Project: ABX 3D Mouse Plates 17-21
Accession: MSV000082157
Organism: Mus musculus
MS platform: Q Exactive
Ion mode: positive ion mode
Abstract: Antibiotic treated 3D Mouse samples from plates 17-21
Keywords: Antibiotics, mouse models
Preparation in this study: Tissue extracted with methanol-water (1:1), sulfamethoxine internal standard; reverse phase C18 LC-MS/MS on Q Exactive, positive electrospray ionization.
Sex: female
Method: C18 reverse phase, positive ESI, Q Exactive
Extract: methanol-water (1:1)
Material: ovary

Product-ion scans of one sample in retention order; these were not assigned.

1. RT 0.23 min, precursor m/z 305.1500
Product m/z = 69.043, 106.951, 122.924, 142.948, 151.951, 153.949, 169.986, 197.952, 236.905, 237.070, 272.112, 279.957, 279.984
abundance = 4, 8, 100, 9, 5, 6, 28, 10, 8, 6, 6, 5, 6

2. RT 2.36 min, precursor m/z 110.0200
Product m/z = 55.055, 67.055, 69.934, 70.942, 72.937, 74.998, 77.999, 79.055, 81.070, 87.004, 96.009, 107.102
abundance = 2, 3, 11, 2, 4, 3, 10, 4, 10, 100, 9, 2

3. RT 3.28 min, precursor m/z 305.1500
Product m/z = 67.055, 76.022, 92.027, 109.101, 115.122, 127.112, 130.051, 144.012, 159.084, 162.022, 179.049, 287.142, 293.689
abundance = 5, 17, 3, 4, 3, 15, 3, 4, 100, 16, 15, 35, 3

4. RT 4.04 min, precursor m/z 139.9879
Product m/z = 56.965, 57.935, 67.935, 74.097, 98.961, 98.984, 114.089, 116.972, 139.988
abundance = 20, 17, 4, 36, 8, 2, 3, 100, 2

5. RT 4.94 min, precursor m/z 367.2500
Product m/z = 55.055, 67.055, 69.012, 69.070, 79.054, 81.070, 93.070, 95.085, 107.049, 107.085, 109.102, 117.070, 119.085, 133.102, 138.055, 157.102, 234.858, 243.865, 275.200, 293.210, 308.258, 338.765, 367.246
abundance = 5, 9, 6, 6, 8, 7, 8, 8, 5, 10, 7, 8, 7, 7, 13, 7, 6, 6, 13, 10, 13, 6, 100

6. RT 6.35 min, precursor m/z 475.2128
Product m/z = 51.028, 81.033, 101.100, 136.931, 154.942, 172.952, 181.189, 210.968, 228.979, 321.211, 339.221, 443.894, 457.205, 475.213
abundance = 4, 6, 5, 9, 22, 39, 7, 29, 24, 8, 20, 6, 7, 100

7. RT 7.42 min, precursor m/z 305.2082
Product m/z = 62.913, 80.900, 93.070, 167.011, 305.208
abundance = 5, 5, 7, 5, 100

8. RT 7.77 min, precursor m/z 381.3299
Product m/z = 129.048, 145.042, 147.022, 356.739, 360.013, 363.318, 365.299, 381.329
abundance = 18, 18, 3, 2, 2, 7, 2, 100

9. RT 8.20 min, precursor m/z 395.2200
Product m/z = 115.964, 116.972, 116.984, 131.001, 143.001, 145.016, 157.016, 158.995, 167.036, 169.053, 170.995, 171.031, 173.011, 174.990, 177.005, 181.052, 185.012, 185.047, 187.027, 189.006, 191.022, 195.068, 199.027, 201.043, 203.021, 209.083, 213.042, 217.038, 313.167, 314.170, 331.178, 332.181, 349.188, 350.191, 354.195, 367.199
abundance = 7, 36, 36, 21, 10, 19, 8, 42, 9, 6, 23, 6, 67, 69, 40, 15, 20, 5, 21, 75, 10, 17, 17, 9, 29, 9, 7, 6, 43, 7, 100, 6, 56, 6, 5, 9

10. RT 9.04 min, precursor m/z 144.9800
Product m/z = 62.929, 103.956, 120.965, 121.966, 144.982
abundance = 19, 11, 3, 100, 4

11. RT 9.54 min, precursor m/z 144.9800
Product m/z = 62.929, 103.956, 120.965, 121.966, 144.982
abundance = 19, 11, 3, 100, 4

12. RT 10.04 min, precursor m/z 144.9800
Product m/z = 62.929, 103.955, 121.966
abundance = 21, 12, 100

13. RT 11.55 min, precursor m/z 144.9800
Product m/z = 62.929, 103.956, 121.966, 144.982
abundance = 20, 11, 100, 3
